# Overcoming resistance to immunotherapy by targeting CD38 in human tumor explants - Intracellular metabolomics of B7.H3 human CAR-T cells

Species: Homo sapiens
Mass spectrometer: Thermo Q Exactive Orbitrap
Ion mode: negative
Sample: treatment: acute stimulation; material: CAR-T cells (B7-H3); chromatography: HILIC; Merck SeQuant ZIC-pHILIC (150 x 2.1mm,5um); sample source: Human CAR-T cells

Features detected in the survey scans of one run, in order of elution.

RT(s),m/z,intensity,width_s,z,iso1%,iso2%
528,157.014,6.3e5,18,-,-,-
528,139.051,6.2e5,8,-,-,-
528,168.836,6.2e5,6,-,-,-
528,141.030,5.2e5,7,-,-,-
528,172.830,5.1e5,6,-,-,-
528,362.089,5.0e5,6,-,-,-
528,276.072,5.0e5,13,-,-,-
528,142.014,5.0e5,23,-,-,-
528,323.024,4.9e5,10,-,-,-
528,409.986,4.6e5,6,-,-,-
528,367.069,4.4e5,9,-,-,-
528,246.062,4.2e5,21,-,-,-
528,241.046,4.0e5,13,-,-,-
528,162.070,3.9e5,10,-,-,-
528,475.056,3.8e5,6,-,-,-
528,148.033,3.8e5,7,-,-,-
528,313.032,3.7e5,9,-,-,-
528,244.046,3.3e5,5,-,-,-
528,258.061,3.2e5,8,-,-,-
528,229.035,3.2e5,7,-,-,-
528,362.986,3.2e5,7,-,-,-
528,243.050,3.1e5,8,-,-,-
528,361.021,3.1e5,14,-,-,-
528,274.056,3.0e5,9,-,-,-
528,282.993,3.0e5,13,-,-,-
528,170.046,3.0e5,7,-,-,-
528,334.094,2.9e5,6,-,-,-
528,130.998,2.9e5,15,-,-,-
528,333.027,2.8e5,6,-,-,-
528,322.082,2.7e5,6,-,-,-
528,273.061,2.6e5,7,-,-,-
528,124.040,2.5e5,20,-,-,-
528,169.014,2.5e5,32,-,-,-
528,220.046,2.4e5,7,-,-,-
528,271.057,2.4e5,11,-,-,-
528,211.024,2.2e5,8,-,-,-
528,203.039,2.2e5,9,-,-,-
528,378.097,2.2e5,10,-,-,-
528,186.040,2.0e5,9,-,-,-
528,359.061,1.9e5,6,-,-,-
528,419.063,1.8e5,10,-,-,-
530,160.842,1.2e6,9,-,-,-
530,175.024,1.1e6,10,-,-,-
530,335.090,8.4e5,7,-,-,-
530,119.035,6.8e5,23,-,-,-
530,82.954,6.0e5,11,-,-,-
530,350.031,4.8e5,8,-,-,-
530,210.982,4.8e5,11,-,-,-
530,257.030,4.4e5,11,-,-,-
530,352.027,3.9e5,7,-,-,-
530,168.030,3.8e5,8,-,-,-
530,263.040,3.4e5,10,-,-,-
530,164.836,3.3e5,8,-,-,-
530,233.030,2.9e5,11,-,-,-
530,189.004,2.7e5,6,-,-,-
530,84.951,2.5e5,9,-,-,-
530,153.019,2.5e5,16,-,-,-
530,159.066,1.8e5,9,-,-,-
530,289.056,1.7e5,7,-,-,-
530,407.100,1.7e5,6,-,-,-
531,184.985,4.8e5,13,-,-,-
531,396.046,4.4e5,6,-,-,-
531,307.095,3.8e5,7,-,-,-
531,549.173,3.5e5,7,-,-,-
531,152.083,3.4e5,16,-,-,-
531,377.072,2.4e5,11,-,-,-
531,447.138,2.1e5,6,-,-,-
531,349.058,1.9e5,9,-,-,-
531,155.035,1.9e5,6,-,-,-
531,186.983,1.9e5,5,-,-,-
531,221.032,1.6e5,7,-,-,-
532,391.088,1.2e6,11,1,17,44
532,134.894,1.1e6,9,-,-,-
532,154.014,6.7e5,25,-,-,-
532,309.046,6.3e5,7,-,-,-
532,196.025,5.9e5,10,-,-,-
532,143.035,5.0e5,9,-,-,-
532,179.019,4.8e5,28,-,-,-
532,136.891,3.3e5,13,-,-,-
532,173.045,3.0e5,14,-,-,-
532,130.062,2.7e5,16,-,-,-
532,371.046,2.5e5,9,-,-,-
532,74.962,1.8e5,14,-,-,-
532,158.993,1.7e5,6,-,-,-
533,199.805,1.3e6,7,-,-,-
533,136.863,4.7e5,13,-,-,-
533,307.030,4.1e5,7,-,-,-
533,228.964,3.5e5,7,-,-,-
533,288.119,3.2e5,14,-,-,-
533,115.040,2.9e5,40,-,-,-
533,201.802,2.7e5,8,-,-,-
533,428.109,2.6e5,7,-,-,-
533,78.959,2.1e5,11,-,-,-
533,100.004,2.0e5,13,-,-,-
533,215.056,1.8e5,28,-,-,-
534,294.082,1.4e6,15,-,-,-
534,348.074,7.5e5,8,-,-,-
534,336.109,7.3e5,6,-,-,-
534,319.047,6.5e5,7,-,-,-
534,397.109,4.9e5,7,-,-,-
